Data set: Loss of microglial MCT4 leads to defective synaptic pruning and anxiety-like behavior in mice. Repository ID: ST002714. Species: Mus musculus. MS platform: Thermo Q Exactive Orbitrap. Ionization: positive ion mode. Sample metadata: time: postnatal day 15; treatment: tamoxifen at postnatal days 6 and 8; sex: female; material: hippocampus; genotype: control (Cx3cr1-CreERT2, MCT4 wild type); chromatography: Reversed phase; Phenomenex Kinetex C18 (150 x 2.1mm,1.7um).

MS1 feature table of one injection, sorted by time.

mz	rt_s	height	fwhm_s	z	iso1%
84.038	36	4.7e5	2	-	-
179.991	36	3.4e5	2	-	-
71.530	36	3.3e5	1	-	-
149.598	36	2.8e5	2	-	-
96.535	36	2.5e5	2	-	-
139.528	36	2.5e5	2	-	-
86.993	36	2.5e5	2	-	-
139.035	36	1.8e5	2	-	-
244.947	36	1.8e5	2	-	-
180.062	36	1.7e5	2	-	-
95.543	36	1.5e5	2	-	-
126.595	36	1.5e5	2	-	-
68.982	36	1.4e5	2	-	-
97.032	36	1.3e5	1	-	-
115.557	36	1.3e5	2	-	-
298.188	36	1.2e5	2	-	-
165.513	36	1.1e5	1	-	-
216.951	36	9.0e4	1	-	-
92.541	36	8.9e4	2	-	-
341.925	36	7.9e4	2	-	-
130.522	36	7.3e4	1	-	-
134.989	36	6.7e4	2	-	-
107.001	36	6.3e4	2	-	-
203.007	36	6.3e5	2	1	15
114.559	36	5.8e5	2	-	-
142.052	36	5.7e5	2	-	-
223.989	36	5.7e5	2	1	21
103.050	36	5.1e5	2	-	-
105.003	36	4.2e5	2	-	-
165.068	36	4.1e5	2	-	-
207.986	36	4.1e5	2	-	-
72.028	36	3.1e5	2	-	-
273.949	36	2.9e5	2	-	-
181.988	36	2.9e5	6	-	-
91.006	36	2.0e5	2	-	-
122.521	36	1.9e5	2	-	-
165.051	36	1.7e5	2	-	-
257.977	36	1.6e5	2	-	-
90.007	36	1.6e5	7	-	-
157.046	36	1.5e5	2	-	-
142.035	36	1.5e5	2	-	-
144.957	36	1.3e5	3	-	-
65.011	36	1.2e5	2	-	-
195.062	36	1.1e5	1	-	-
111.024	36	1.1e5	5	-	-
182.962	36	1.1e5	2	-	-
75.032	36	9.7e4	2	-	-
249.012	36	9.3e4	2	-	-
182.033	36	9.1e4	1	-	-
291.976	36	8.9e4	2	-	-
103.551	36	8.6e4	1	-	-
92.043	36	8.2e4	2	-	-
143.959	36	7.6e4	3	-	-
197.041	36	7.4e4	1	-	-
143.004	36	7.2e4	2	-	-
214.912	36	6.9e4	1	-	-
185.984	36	4.3e5	3	-	-
239.967	36	3.0e5	3	-	-
109.076	36	2.6e5	2	-	-
280.993	36	1.8e5	2	-	-
215.994	36	1.8e5	2	-	-
194.975	36	1.1e5	2	-	-
112.021	36	1.0e5	1	-	-
174.160	36	9.2e4	2	-	-
86.097	36	6.8e4	1	-	-
200.076	37	2.5e5	1	-	-
144.102	37	1.5e5	2	-	-
192.976	37	1.4e5	2	-	-
162.967	37	1.2e5	3	-	-
167.964	37	8.0e4	3	-	-
227.114	37	6.7e5	2	-	-
133.097	37	6.7e5	1	-	-
161.129	37	6.5e5	2	-	-
121.069	37	6.5e5	2	-	-
298.097	37	4.5e5	1	-	-
112.555	37	4.4e5	2	-	-
198.088	37	4.2e5	2	-	-
129.102	37	3.8e5	1	-	-
247.038	37	3.8e5	1	-	-
215.088	37	3.7e5	1	-	-
116.071	37	3.7e5	1	-	-
188.176	37	3.5e5	2	-	-
246.181	37	2.3e5	2	-	-
229.155	37	2.1e5	2	-	-
241.130	37	1.9e5	2	-	-
224.103	37	1.5e5	2	-	-
323.926	37	1.2e5	2	-	-
70.065	37	1.2e5	4	-	-
282.900	37	7.4e4	3	-	-
304.895	37	7.3e5	2	-	-
200.041	37	5.7e5	2	-	-
288.919	37	4.2e5	1	-	-
236.907	37	3.8e5	2	-	-
372.882	37	3.3e5	1	-	-
440.869	37	2.8e5	1	-	-
204.957	37	2.5e5	1	-	-
272.943	37	2.4e5	3	-	-
220.935	37	2.4e5	2	-	-
209.946	37	1.9e5	2	-	-
205.155	38	5.4e5	2	-	-
336.843	38	5.2e5	2	-	-
223.025	38	5.1e5	2	-	-
456.843	38	3.6e5	2	-	-
388.856	38	3.6e5	2	-	-
404.830	38	3.3e5	2	-	-
268.855	38	2.9e5	2	-	-
197.101	38	2.7e5	2	-	-
488.791	38	2.3e5	1	-	-
252.882	38	2.3e5	2	-	-
284.137	38	1.3e5	1	-	-
65.061	38	9.9e4	2	-	-
170.093	38	7.2e5	3	-	-
480.834	38	6.9e5	1	-	-
782.734	38	6.8e5	1	-	-
580.770	38	6.5e5	1	-	-
564.796	38	6.2e5	1	-	-
446.888	38	6.1e5	1	-	-
682.799	38	6.1e5	1	-	-
396.872	38	4.8e5	1	-	-
328.885	38	4.7e5	1	-	-
598.837	38	4.7e5	1	-	-
716.745	38	4.6e5	1	-	-
632.783	38	4.4e5	1	-	-
231.989	38	4.1e5	1	-	-
472.818	38	3.6e5	2	-	-
108.949	38	3.5e5	1	-	-
548.822	38	3.3e5	1	-	-
352.816	38	3.3e5	1	-	-
201.089	38	3.3e5	2	-	-
194.033	38	3.0e5	2	-	-
213.075	38	2.8e5	2	-	-
235.057	38	2.3e5	1	-	-
251.031	38	1.8e5	1	-	-
176.936	38	1.7e5	1	-	-
444.794	38	7.6e5	1	-	-
86.909	38	4.1e5	2	-	-
113.107	38	9.8e4	2	-	-
203.932	39	6.8e5	1	-	-
254.019	39	5.3e5	1	-	-
238.045	39	5.1e5	2	-	-
120.966	39	3.4e5	1	-	-
332.029	39	3.3e5	2	-	-
122.081	39	2.1e5	1	-	-
414.038	39	7.6e5	2	-	-
289.023	39	7.3e5	3	-	-
223.075	39	6.7e5	3	-	-
123.515	39	6.6e5	3	-	-
288.992	39	6.1e5	2	-	-
419.087	39	5.6e5	2	-	-
403.011	39	5.6e5	1	-	-
544.102	39	5.6e5	1	-	-
310.974	39	5.3e5	2	-	-
399.145	39	5.1e5	2	-	-
539.052	39	4.9e5	2	-	-
430.012	39	4.7e5	2	-	-
277.139	39	4.7e5	2	-	-
451.963	39	4.4e5	2	-	-
555.026	39	4.4e5	2	-	-
288.095	39	4.2e5	2	-	-
648.062	39	4.0e5	1	-	-
347.044	39	3.9e5	3	-	-
295.000	39	3.5e5	3	-	-
159.025	39	3.5e5	3	-	-
201.019	39	3.5e5	3	-	-
456.085	39	3.4e5	2	-	-
304.997	39	3.2e5	2	-	-
554.985	39	2.9e5	1	-	-
538.125	39	2.7e5	2	-	-
545.029	39	2.1e5	1	-	-
485.020	39	1.9e5	2	-	-
392.056	39	8.0e5	2	-	-
509.089	39	8.0e5	2	-	-
398.090	39	7.8e5	1	-	-
80.050	39	7.7e5	1	-	-
295.114	39	7.6e5	2	-	-
331.070	39	6.9e5	2	-	-
304.956	39	6.8e5	2	-	-
376.051	39	6.3e5	2	-	-
289.079	39	5.7e5	2	-	-
501.066	39	5.5e5	2	-	-
131.034	39	5.5e5	2	-	-
664.036	39	5.4e5	1	-	-
108.011	39	5.4e5	3	-	-
68.050	39	5.1e5	2	-	-
165.509	39	4.6e5	2	-	-
272.091	39	4.6e5	2	-	-
642.085	39	4.5e5	2	-	-
539.109	39	4.4e5	2	-	-
561.004	39	4.4e5	1	-	-
309.088	39	4.3e5	2	-	-
811.033	39	3.8e5	2	-	-
325.092	39	3.7e5	2	-	-
125.000	39	3.7e5	2	-	-
112.007	39	3.7e5	3	-	-
215.070	39	3.6e5	2	-	-
214.059	39	2.5e5	2	-	-
447.067	39	1.8e5	3	-	-
345.983	40	6.8e5	2	-	-
149.058	40	6.6e5	2	-	-
420.072	40	6.3e5	2	-	-
279.048	40	4.4e5	3	-	-
561.060	40	4.1e5	1	-	-
545.143	40	3.8e5	2	-	-
452.008	40	3.8e5	2	-	-
253.032	40	3.6e5	2	-	-
283.045	40	3.4e5	3	-	-
330.010	40	3.1e5	3	-	-
127.019	40	2.2e5	3	-	-
243.074	40	2.1e5	7	-	-
489.114	40	1.8e5	3	-	-
315.143	40	6.6e5	1	-	-
545.086	40	5.7e5	1	-	-
261.994	40	5.5e5	3	-	-
121.012	40	4.9e5	2	-	-
204.996	40	4.4e5	3	-	-
180.506	40	4.2e5	3	-	-
449.074	40	3.0e5	2	-	-
74.024	40	6.9e5	3	-	-
278.146	40	6.8e5	2	-	-
276.119	40	6.4e5	2	-	-
326.995	40	5.6e5	2	-	-
115.050	40	5.4e5	2	-	-
295.057	40	4.2e5	2	-	-
311.022	40	3.0e5	2	-	-
404.088	40	2.8e5	2	-	-
87.056	40	2.7e5	2	-	-
457.166	40	2.6e5	1	-	-
408.090	40	2.2e5	2	-	-
298.993	40	2.1e5	2	-	-
436.020	40	1.8e5	2	-	-
445.975	40	1.7e5	2	-	-
274.092	41	5.6e5	3	-	-
207.998	41	3.2e5	3	-	-
292.103	41	2.8e5	3	-	-
192.024	41	2.4e5	3	-	-
141.066	41	6.6e5	2	-	-
140.507	41	6.4e5	3	-	-
201.991	41	3.7e5	1	-	-
246.022	41	3.5e5	3	-	-
237.956	41	2.9e5	3	-	-
159.050	41	2.7e5	3	-	-
173.092	41	2.3e5	2	-	-
325.043	41	5.7e5	6	-	-
110.522	41	4.1e5	2	-	-
222.012	41	3.0e5	2	-	-
347.025	41	2.5e5	7	-	-
242.087	42	4.4e5	3	-	-
496.108	42	3.9e5	2	-	-
120.966	42	1.6e5	6	-	-
90.007	42	9.2e4	6	-	-
85.028	42	6.0e5	2	-	-
233.113	42	5.9e5	2	-	-
231.170	42	5.8e5	1	-	-
217.130	42	5.3e5	1	-	-
387.010	42	4.8e5	2	-	-
265.085	42	4.7e5	1	-	-
474.069	42	4.0e5	2	-	-
189.040	42	3.8e5	3	-	-
307.083	42	3.7e5	1	-	-
231.098	42	3.6e5	2	-	-
189.087	42	3.5e5	2	-	-
174.088	42	3.4e5	2	-	-
415.157	42	3.1e5	1	-	-
144.102	42	2.7e5	1	-	-
487.026	42	2.7e5	2	-	-
187.108	42	2.7e5	1	-	-
193.068	42	2.3e5	1	-	-
355.974	42	2.2e5	2	-	-
173.034	42	1.2e5	5	-	-
153.041	42	7.5e5	2	-	-
119.049	42	7.5e5	1	-	-
95.013	42	7.1e5	1	-	-
199.021	42	6.7e5	2	-	-
233.059	42	6.6e5	1	-	-
76.022	42	5.6e5	1	-	-
282.120	42	5.0e5	1	-	-
147.044	42	5.0e5	1	-	-
245.161	42	4.8e5	1	-	-
262.165	42	4.8e5	1	-	-
245.077	42	4.6e5	1	-	-
151.062	42	4.5e5	2	-	-
261.539	42	4.2e5	1	-	-
400.158	42	4.2e5	2	-	-
175.002	42	4.0e5	2	-	-
406.007	42	3.8e5	1	-	-
305.098	42	3.8e5	2	-	-
224.128	42	3.7e5	2	-	-
196.013	42	3.7e5	1	-	-
449.110	42	3.6e5	2	-	-
119.035	42	3.6e5	1	-	-
137.516	42	3.6e5	2	-	-
166.073	42	3.2e5	1	-	-
250.086	42	3.0e5	1	-	-
162.022	42	2.8e5	2	-	-
77.021	42	2.7e5	1	-	-
213.124	42	2.6e5	1	-	-
124.053	42	2.6e5	9	-	-
290.135	42	2.6e5	1	-	-
166.015	42	2.6e5	2	-	-
390.035	42	2.5e5	1	-	-
490.074	42	2.4e5	3	-	-
203.139	42	2.3e5	1	-	-
397.987	42	2.3e5	2	-	-
261.145	42	2.2e5	1	-	-
76.020	42	2.1e5	2	-	-
655.154	42	2.1e5	1	-	-
211.069	42	2.0e5	1	-	-
151.938	42	1.8e5	4	-	-
148.043	42	1.6e5	2	-	-
373.086	42	1.5e5	2	-	-
368.029	42	1.5e5	2	-	-
115.039	42	1.3e5	2	-	-
157.010	43	6.9e5	4	-	-
177.523	43	5.1e5	4	-	-
195.521	43	4.8e5	2	-	-
260.992	43	4.8e5	3	-	-
459.987	43	4.4e5	2	-	-
362.011	43	3.9e5	2	-	-
235.993	43	3.7e5	3	-	-
277.032	43	3.6e5	2	-	-
405.023	43	3.6e5	3	-	-
97.029	43	3.1e5	7	-	-
354.989	43	3.0e5	2	-	-
367.150	43	2.9e5	2	-	-
256.103	43	2.9e5	2	-	-
208.133	43	2.7e5	2	-	-
261.037	43	2.5e5	5	-	-
149.526	43	2.3e5	4	-	-
369.962	43	2.2e5	4	-	-
150.128	43	2.2e5	2	-	-
352.055	43	1.9e5	3	-	-
224.077	43	1.9e5	4	-	-
236.977	43	1.9e5	2	-	-
153.066	43	1.6e5	2	-	-
190.071	43	1.3e5	2	-	-
103.050	43	1.0e5	71	-	-
102.535	43	6.3e5	2	-	-
221.004	43	2.0e5	4	-	-
253.008	43	3.0e5	6	-	-
113.000	43	2.1e5	4	-	-
318.945	43	1.8e5	4	-	-
243.026	43	1.2e5	6	-	-
213.983	44	6.8e5	3	-	-
220.019	44	6.6e5	4	-	-
149.941	44	5.0e5	5	-	-
265.951	44	4.3e5	4	-	-
229.907	44	3.1e5	4	-	-
170.961	44	2.5e5	3	-	-
163.956	44	2.4e5	3	-	-
306.978	44	2.4e5	3	-	-
284.134	44	2.3e5	3	-	-
215.980	44	2.1e5	3	-	-
386.047	44	1.6e5	9	-	-
133.927	44	1.6e5	3	-	-
270.933	44	1.6e5	2	-	-
131.011	44	1.3e5	4	-	-
140.523	44	1.2e5	4	-	-
298.993	44	9.7e4	2	-	-
106.539	44	3.4e5	6	-	-
151.036	44	2.5e5	6	-	-
88.076	44	7.5e5	9	-	-
142.948	44	4.6e5	5	-	-
158.013	44	4.0e5	5	-	-
283.019	44	4.0e5	5	-	-
130.018	44	2.9e5	5	-	-
232.961	44	2.2e5	6	-	-
349.934	44	1.5e5	2	-	-
236.972	44	1.4e5	4	-	-
267.989	44	1.1e5	6	-	-
125.060	44	1.1e5	7	-	-
152.541	44	9.8e4	2	-	-
351.059	44	8.9e4	9	-	-
205.029	44	8.4e4	2	-	-
97.969	45	2.7e5	8	-	-
106.023	45	2.0e5	1	-	-
209.984	45	1.9e5	4	-	-
116.986	45	1.0e5	5	-	-
94.546	45	8.3e4	5	-	-
173.985	45	7.1e5	6	-	-
160.006	45	3.2e5	4	-	-
130.509	45	3.1e5	7	-	-
225.956	45	2.7e5	5	-	-
90.009	45	2.4e5	3	-	-
153.034	45	2.0e5	3	-	-
162.034	45	1.7e5	5	-	-
234.539	45	1.5e5	4	-	-
223.963	45	1.5e5	9	-	-
140.996	45	1.3e5	8	-	-
202.485	45	1.2e5	4	-	-
95.044	45	1.2e5	4	-	-
210.471	45	9.9e4	7	-	-
128.980	45	9.5e4	5	-	-
137.000	45	8.9e4	3	-	-
355.983	45	7.6e4	3	-	-
210.009	45	7.6e4	3	-	-
113.968	45	5.7e4	5	-	-
134.040	45	6.4e5	6	-	-
104.964	45	2.6e5	8	-	-
118.979	45	1.3e5	4	-	-
176.499	45	9.3e4	8	-	-
